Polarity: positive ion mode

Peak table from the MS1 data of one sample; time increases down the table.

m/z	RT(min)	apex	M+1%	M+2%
560.171	11.58	1.8e1	-	-
111.982	11.58	1.4e1	-	-
545.786	11.58	4.6e1	-	-
243.210	11.58	3.6e1	-	-
1077.488	11.58	3.1e1	-	-
570.251	11.59	2.1e1	-	-
1082.543	11.59	1.7e1	-	-
571.238	11.60	4.3e1	-	-
580.292	11.61	6.4e1	-	-
544.775	11.61	2.9e1	-	-
286.125	11.61	2.7e1	-	-
130.965	11.61	2.1e1	-	-
633.204	11.62	4.3e1	-	-
516.328	11.62	1.7e1	-	-
569.239	11.63	6.1e1	-	-
262.227	11.63	3.9e1	-	-
309.209	11.63	2.9e1	-	-
498.310	11.63	2.0e1	-	-
405.260	11.63	1.5e1	-	-
571.249	11.64	4.4e1	-	-
111.521	11.64	3.2e1	-	-
542.787	11.64	2.8e1	-	-
596.311	11.64	2.3e1	-	-
366.376	11.64	2.0e1	-	-
543.280	11.64	6.3e1	53	-
406.187	11.64	2.7e1	-	-
311.027	11.64	2.5e1	-	-
229.149	11.64	1.6e1	-	-
635.205	11.65	6.2e1	-	-
544.274	11.65	4.7e1	-	-
632.205	11.65	3.5e1	-	-
406.180	11.65	2.4e1	-	-
636.196	11.65	2.0e1	-	-
461.155	11.65	1.5e1	-	-
632.193	11.66	2.9e1	-	-
286.120	11.66	2.6e1	-	-
570.241	11.66	2.5e1	-	-
158.964	11.68	7.0e1	-	-
598.317	11.68	2.2e1	-	-
100.509	11.69	4.1e1	-	-
366.370	11.69	2.4e1	-	-
158.007	11.69	1.6e1	-	-
597.305	11.70	6.9e1	-	-
140.993	11.70	2.3e1	-	-
651.216	11.70	1.8e1	-	-
113.016	11.72	2.2e1	-	-
112.520	11.72	2.1e1	-	-
158.963	11.74	6.1e1	-	-
110.018	11.74	4.7e1	-	-
524.284	11.74	2.5e1	-	-
335.148	11.74	2.0e1	-	-
186.966	11.75	5.0e1	-	-
139.989	11.75	4.7e1	-	-
115.965	11.75	2.5e1	-	-
145.960	11.75	1.6e1	-	-
141.961	11.77	7.3e1	-	-
598.304	11.77	2.9e1	-	-
100.011	11.77	1.6e1	-	-
454.300	11.79	5.2e1	-	-
619.280	11.79	1.8e1	-	-
130.967	11.80	2.7e1	-	-
182.979	11.80	2.7e1	-	-
366.374	11.80	2.1e1	-	-
112.518	11.81	2.6e1	-	-
454.293	11.85	7.0e1	-	-
140.996	11.85	2.5e1	-	-
241.887	11.85	2.3e1	-	-
471.254	11.86	4.9e1	-	-
498.367	11.86	2.3e1	-	-
524.282	11.87	1.8e1	-	-
366.381	11.88	2.2e1	-	-
111.981	11.89	1.4e1	-	-
130.971	11.92	1.7e1	-	-
471.248	11.93	5.2e1	-	-
128.953	11.93	3.0e1	-	-
101.071	11.93	1.8e1	-	-
572.437	11.94	4.1e1	-	-
490.261	11.94	3.9e1	-	-
529.246	11.94	2.3e1	-	-
465.269	11.94	1.5e1	-	-
113.965	11.96	5.9e1	-	-
143.959	11.96	3.3e1	-	-
529.263	11.96	2.5e1	-	-
472.250	11.96	2.0e1	-	-
660.487	11.96	1.8e1	-	-
560.183	11.96	1.7e1	-	-
533.358	11.97	2.2e1	-	-
490.279	11.97	4.5e1	-	-
415.228	11.97	3.2e1	-	-
349.293	11.98	1.8e1	-	-
523.271	11.98	1.5e1	-	-
528.415	11.99	7.1e1	-	-
313.247	11.99	5.3e1	-	-
573.443	11.99	1.9e1	-	-
291.252	12.00	4.9e1	-	-
467.367	12.00	3.0e1	-	-
542.434	12.00	2.1e1	-	-
253.051	12.00	1.8e1	-	-
561.189	12.00	1.6e1	-	-
223.987	12.00	1.6e1	-	-
